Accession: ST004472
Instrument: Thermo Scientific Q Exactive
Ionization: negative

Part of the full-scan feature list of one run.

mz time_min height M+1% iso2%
289.617 2.43 9.1e5 - -
303.067 2.43 7.6e5 - -
377.236 2.43 6.0e5 - -
557.456 2.43 5.9e5 26 -
626.270 2.43 5.7e5 - -
366.210 2.43 4.4e5 - -
309.170 2.43 4.0e5 - -
265.217 2.43 3.7e5 - -
451.150 2.43 3.5e5 - -
163.040 2.43 3.4e5 - -
249.185 2.43 3.4e5 - -
352.224 2.43 3.2e5 - -
404.150 2.43 2.7e5 - -
375.256 2.43 2.6e5 - -
189.165 2.43 2.5e5 - -
578.245 2.43 4.6e5 - -
545.314 2.43 4.1e5 - -
327.044 2.43 2.8e5 - -
668.280 2.43 1.4e5 - -
375.220 2.44 8.6e5 - -
280.138 2.44 7.8e5 31 -
341.671 2.44 7.8e5 - -
256.103 2.44 7.4e5 - -
255.630 2.44 6.2e5 - -
399.089 2.44 3.1e5 - -
301.051 2.44 2.9e5 - -
525.487 2.44 2.5e5 - -
393.267 2.44 2.4e5 - -
623.303 2.44 1.3e5 - -
281.396 2.44 6.2e5 - -
357.149 2.44 5.1e5 - -
249.150 2.44 2.8e5 - -
348.159 2.44 2.7e5 - -
290.119 2.45 3.8e5 - -
345.243 2.45 3.2e5 - -
239.201 2.45 2.8e5 - -
237.185 2.45 2.5e5 - -
327.419 2.45 1.9e5 - -
143.071 2.45 1.9e5 - -
247.170 2.45 1.6e5 - -
236.105 2.45 7.9e5 15 -
225.186 2.45 3.0e5 - -
483.441 2.45 2.4e5 - -
681.259 2.45 2.3e5 - -
317.249 2.45 2.1e5 - -
149.024 2.45 2.0e5 - -
272.168 2.45 1.6e5 - -
277.181 2.45 1.6e5 - -
251.201 2.46 6.4e5 25 -
356.172 2.46 5.8e5 - -
258.153 2.46 5.1e5 - -
485.326 2.46 3.8e5 - -
552.299 2.46 2.3e5 - -
670.295 2.46 2.0e5 - -
224.173 2.46 1.8e5 - -
595.272 2.46 1.8e5 - -
277.028 2.46 1.5e5 - -
83.025 2.46 8.1e5 - -
367.166 2.46 2.2e5 - -
154.014 2.46 1.9e5 - -
313.238 2.46 1.9e5 - -
352.158 2.46 1.5e5 - -
166.062 2.46 1.5e5 - -
291.124 2.47 6.7e5 - -
220.146 2.47 2.6e5 - -
149.133 2.47 2.5e5 - -
473.257 2.47 2.3e5 - -
501.215 2.47 2.3e5 - -
305.124 2.47 1.8e5 - -
449.149 2.47 1.5e5 - -
370.153 2.47 1.4e5 - -
473.164 2.47 1.3e5 - -
101.024 2.47 1.3e5 - -
221.154 2.47 6.6e5 16 -
207.139 2.47 2.5e5 - -
295.181 2.47 2.3e5 - -
214.189 2.47 2.1e5 - -
399.184 2.47 1.9e5 - -
251.012 2.47 1.6e5 - -
315.137 2.47 1.5e5 - -
302.617 2.47 1.5e5 - -
545.278 2.47 1.4e5 - -
247.898 2.47 1.4e5 - -
356.676 2.48 1.8e5 66 -
263.013 2.48 1.7e5 - -
396.348 2.48 1.6e5 - -
187.133 2.48 1.5e5 - -
300.638 2.48 1.5e5 - -
258.991 2.48 4.4e5 - -
180.030 2.48 1.7e5 - -
213.186 2.49 9.5e5 - -
314.582 2.49 2.7e5 - -
342.173 2.49 1.6e5 - -
347.258 2.49 1.3e5 - -
334.161 2.49 3.3e5 - -
129.092 2.49 2.5e5 - -
465.304 2.49 1.5e5 - -
221.082 2.50 1.0e6 13 -
531.298 2.50 9.9e5 29 -
193.123 2.50 9.1e5 - -
401.200 2.50 7.2e5 17 -
293.139 2.50 4.0e5 - -
357.101 2.50 3.8e5 - -
172.957 2.50 2.5e5 - -
283.987 2.50 2.1e5 - -
134.894 2.50 1.8e5 - -
239.129 2.50 1.7e5 - -
315.196 2.50 8.7e5 - -
327.154 2.51 5.5e5 - -
387.238 2.51 4.8e5 23 -
334.663 2.51 1.7e5 - -
316.633 2.51 1.6e5 - -
313.181 2.52 3.8e5 - -
276.029 2.52 3.4e5 - -
197.154 2.52 3.1e5 - -
273.091 2.52 1.8e5 - -
293.212 2.52 1.7e5 - -
316.200 2.52 1.7e5 - -
417.195 2.53 3.6e5 24 40
196.994 2.53 1.6e5 - -
240.106 2.53 3.8e5 - -
327.656 2.53 2.2e5 - -
146.024 2.53 1.8e5 - -
415.179 2.53 1.3e5 - -
319.227 2.54 4.0e5 24 -
317.212 2.54 4.0e5 - -
799.008 2.54 2.2e5 - -
230.122 2.54 2.2e5 - -
340.161 2.54 2.0e5 - -
297.109 2.54 1.8e5 - -
415.143 2.54 1.3e5 - -
329.170 2.55 9.5e5 36 -
299.259 2.55 9.0e5 22 -
473.750 2.55 2.1e5 - -
508.303 2.55 1.7e5 - -
363.666 2.55 1.4e5 - -
694.273 2.55 1.4e5 - -
326.146 2.55 1.4e5 - -
185.154 2.55 8.0e5 15 -
297.614 2.55 6.8e5 42 -
594.240 2.55 6.6e5 - -
263.130 2.55 5.4e5 37 -
485.248 2.55 3.3e5 69 -
415.321 2.55 2.4e5 - -
475.263 2.55 2.4e5 - -
279.386 2.55 1.6e5 - -
183.139 2.55 1.3e5 - -
279.085 2.56 1.9e5 - -
350.175 2.56 1.3e5 - -
329.086 2.57 4.5e5 25 -
274.099 2.57 2.9e5 - -
363.165 2.57 2.7e5 - -
443.353 2.57 2.2e5 - -
595.243 2.57 2.1e5 - -
679.316 2.57 2.0e5 42 -
698.290 2.57 1.9e5 - -
475.765 2.57 1.4e5 - -
473.247 2.57 2.4e5 - -
257.175 2.57 1.8e5 - -
546.318 2.57 1.5e5 - -
316.122 2.57 1.3e5 - -
474.256 2.58 3.3e5 61 -
169.123 2.58 2.4e5 - -
372.160 2.58 1.3e5 - -
233.154 2.58 1.0e6 - -
925.515 2.58 5.8e5 41 -
274.048 2.58 4.3e5 22 -
441.337 2.58 2.7e5 - -
255.197 2.58 2.7e5 - -
605.405 2.58 1.9e5 47 -
487.342 2.58 1.9e5 - -
564.343 2.58 1.4e5 - -
473.327 2.58 1.3e5 - -
264.138 2.59 3.3e5 - -
521.384 2.59 1.7e5 - -
361.238 2.59 2.2e5 - -
86.024 2.59 1.4e5 - -
460.241 2.59 1.3e5 74 -
924.507 2.60 1.0e6 - -
283.108 2.60 3.4e5 - -
357.164 2.60 1.4e5 - -
142.917 2.60 4.1e5 - -
309.243 2.60 1.4e5 - -
138.019 2.61 1.1e6 - -
695.239 2.61 6.1e5 34 -
295.228 2.61 4.7e5 - -
448.241 2.61 3.4e5 46 -
387.097 2.61 2.6e5 - -
216.106 2.61 2.5e5 - -
259.075 2.61 2.1e5 - -
331.191 2.61 2.0e5 - -
364.172 2.61 1.6e5 - -
254.148 2.61 1.3e5 - -
188.035 2.61 9.8e5 - -
343.149 2.61 5.8e5 45 -
347.115 2.61 5.2e5 42 -
140.919 2.61 3.7e5 - -
209.154 2.61 3.6e5 - -
222.091 2.61 2.0e5 - -
180.842 2.61 1.9e5 - -
